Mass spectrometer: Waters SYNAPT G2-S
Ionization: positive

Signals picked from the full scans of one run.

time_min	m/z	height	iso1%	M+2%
0.70	125.071	1.3e3	-	-
0.76	126.067	2.0e3	-	-
0.76	314.085	1.8e3	-	-
0.76	129.066	1.7e3	-	-
0.76	114.092	1.4e3	-	-
0.76	278.123	1.3e3	-	-
0.76	111.009	1.3e3	-	-
0.76	147.003	1.1e3	-	-
0.76	225.123	6.3e2	-	-
0.84	142.939	1.5e3	-	-
0.84	126.030	1.3e3	-	-
0.84	248.112	8.9e2	-	-
0.84	196.963	7.5e2	-	-
0.90	110.035	2.1e3	-	-
0.90	368.065	1.6e3	-	-
0.90	112.040	1.4e3	-	-
0.90	181.072	1.3e3	-	-
0.90	226.069	1.3e3	-	-
0.90	223.938	1.0e3	-	-
0.90	261.989	1.0e3	-	-
0.90	191.032	1.0e3	-	-
0.90	406.095	8.4e2	-	-
0.90	259.079	4.8e2	-	-
0.98	184.097	1.8e3	-	-
0.98	197.055	1.6e3	-	-
0.98	240.084	1.5e3	-	-
0.98	224.067	1.2e3	-	-
0.98	384.187	8.6e2	-	-
0.98	173.961	8.0e2	-	-
0.98	263.075	5.5e2	-	-
1.04	204.064	2.1e3	-	-
1.04	150.055	2.0e3	-	-
1.04	196.097	1.5e3	-	-
1.04	177.067	1.2e3	-	-
1.04	311.123	9.9e2	-	-
1.04	226.107	9.4e2	-	-
1.04	200.129	6.5e2	-	-
1.04	379.085	4.9e2	-	-
1.04	301.049	3.8e2	-	-
1.10	143.034	1.8e3	-	-
1.10	274.103	1.6e3	-	-
1.10	288.122	1.6e3	21	-
1.10	182.045	1.5e3	-	-
1.10	267.077	1.4e3	-	-
1.10	221.090	1.3e3	-	-
1.10	163.087	1.2e3	-	-
1.10	356.170	1.2e3	-	-
1.10	167.033	9.9e2	-	-
1.10	272.110	9.7e2	-	-
1.10	190.017	8.4e2	-	-
1.18	221.065	2.0e3	-	-
1.18	293.055	1.9e3	-	-
1.18	198.075	1.7e3	-	-
1.18	229.033	1.5e3	-	-
1.18	261.094	1.4e3	-	-
1.18	280.091	1.3e3	-	-
1.18	171.063	1.3e3	-	-
1.18	244.155	1.1e3	-	-
1.18	208.097	7.3e2	-	-
1.18	110.976	6.5e2	-	-
1.23	139.051	1.9e3	-	-
1.23	164.107	1.7e3	-	-
1.23	213.124	1.7e3	-	-
1.23	223.002	1.3e3	-	-
1.23	156.065	1.1e3	-	-
1.23	149.071	1.0e3	-	-
1.23	281.075	1.0e3	-	-
1.23	291.160	6.4e2	-	-
1.23	207.075	6.2e2	-	-
1.23	112.957	4.4e2	-	-
1.23	126.972	4.0e2	-	-
1.31	185.092	1.6e3	-	-
1.31	173.043	1.1e3	-	-
1.31	237.086	9.4e2	-	-
1.31	238.960	7.4e2	-	-
1.31	115.966	5.0e2	-	-
1.31	159.957	4.4e2	-	-
1.37	108.045	1.8e3	-	-
1.37	287.021	1.2e3	-	-
1.37	185.042	1.1e3	-	-
1.37	244.061	9.8e2	-	-
1.37	365.045	6.9e2	-	-
1.37	375.224	6.6e2	-	-
1.37	268.910	5.5e2	-	-
1.37	533.236	3.7e2	-	-
1.45	205.053	1.6e3	-	-
1.45	195.912	1.3e3	-	-
1.45	157.014	1.1e3	-	-
1.45	190.933	9.1e2	-	-
1.45	158.081	9.0e2	-	-
1.45	171.149	7.9e2	-	-
1.45	133.076	7.7e2	-	-
1.45	273.093	6.6e2	-	-
1.45	130.967	5.7e2	-	-
1.51	279.094	2.1e3	-	-
1.51	413.266	1.3e3	-	-
1.51	229.068	1.2e3	-	-
1.51	162.022	8.9e2	-	-
1.51	191.942	6.1e2	-	-
1.57	113.964	1.2e3	-	-
1.57	169.061	1.2e3	-	-
1.70	350.086	1.5e3	-	-
1.70	137.988	1.0e3	-	-
1.78	191.081	2.0e3	-	-
1.78	129.055	1.9e3	-	-
1.84	369.080	2.1e3	-	-
1.84	240.025	2.1e3	-	-
1.84	124.076	1.7e3	-	-
1.84	382.114	1.7e3	-	-
1.84	415.121	1.6e3	-	-
1.84	162.092	1.6e3	-	-
1.84	394.111	1.5e3	-	-
1.92	267.083	1.8e3	-	-
1.92	410.108	1.3e3	-	-
1.98	280.116	2.1e3	-	-
1.98	264.125	2.1e3	-	-
1.98	410.146	2.0e3	-	-
1.98	283.077	1.9e3	-	-
2.04	121.066	1.9e3	-	-
2.13	265.069	2.0e3	-	-
2.13	253.105	2.0e3	-	-
2.13	429.172	1.9e3	-	-
2.19	246.113	2.1e3	-	-
2.19	353.157	1.6e3	-	-
2.19	308.150	1.6e3	-	-
2.19	189.091	1.3e3	-	-
2.19	306.135	1.1e3	-	-
2.27	183.102	1.3e3	-	-
2.27	435.124	1.1e3	-	-
2.33	313.161	2.0e3	-	-
2.33	449.106	1.9e3	-	-
2.33	279.093	1.3e3	-	-
2.33	419.093	1.2e3	-	-
2.41	469.203	2.1e3	-	-
2.41	235.095	1.7e3	-	-
2.41	302.101	1.7e3	-	-
2.41	103.056	1.5e3	-	-
2.41	311.182	1.4e3	-	-
2.41	245.079	1.3e3	-	-
2.41	221.116	1.2e3	-	-
2.41	298.071	1.1e3	-	-
2.47	421.110	1.8e3	-	-
2.47	243.120	1.6e3	-	-
2.47	453.136	1.1e3	-	-
2.53	167.107	2.1e3	-	-
2.53	351.141	1.7e3	-	-
2.53	453.173	1.6e3	-	-
2.53	131.086	1.6e3	-	-
2.53	441.139	1.5e3	-	-
2.53	291.121	1.4e3	-	-
2.53	355.172	1.2e3	-	-
2.53	471.182	1.2e3	-	-
2.53	465.172	1.1e3	-	-
2.53	275.090	8.2e2	-	-
2.61	141.019	1.1e3	-	-
2.61	443.188	7.4e2	-	-
2.61	219.138	7.3e2	-	-
2.67	119.086	1.9e3	-	-
2.67	433.110	1.5e3	-	-
2.67	225.148	1.4e3	-	-
2.67	447.126	1.2e3	-	-
2.67	201.955	1.1e3	-	-
2.67	175.112	9.6e2	-	-
2.75	109.065	1.9e3	-	-
2.75	151.112	9.7e2	-	-
2.81	297.113	1.3e3	-	-
2.81	305.101	5.7e2	-	-
2.81	351.144	5.4e2	-	-
2.81	215.017	3.4e2	-	-
2.89	231.064	1.0e3	-	-
2.89	451.158	9.3e2	-	-
2.89	189.054	6.0e2	-	-
2.95	469.168	2.0e3	-	-
2.95	463.121	1.8e3	-	-
2.95	230.079	1.6e3	-	-
2.95	253.142	1.2e3	-	-
2.95	389.123	1.0e3	-	-
2.95	181.054	9.4e2	-	-
2.95	217.123	6.9e2	-	-
2.95	261.131	5.4e2	-	-
3.00	421.147	1.7e3	-	-
3.00	225.044	1.6e3	-	-
3.00	151.040	1.3e3	-	-
3.00	467.152	1.1e3	-	-
3.00	123.117	7.5e2	-	-
3.00	339.178	6.9e2	-	-
3.08	415.136	7.1e2	-	-
3.08	297.166	6.8e2	-	-
3.08	223.064	6.8e2	-	-
3.08	313.163	6.1e2	-	-
3.14	287.125	1.9e3	-	-
3.14	123.081	1.9e3	-	-
3.14	119.050	1.6e3	-	-
3.14	173.133	1.0e3	-	-
3.14	229.085	7.7e2	-	-
3.14	475.120	6.1e2	-	-
3.14	437.143	4.7e2	-	-
3.14	233.078	4.5e2	-	-
3.22	454.210	1.5e3	-	-
3.22	431.187	1.3e3	-	-
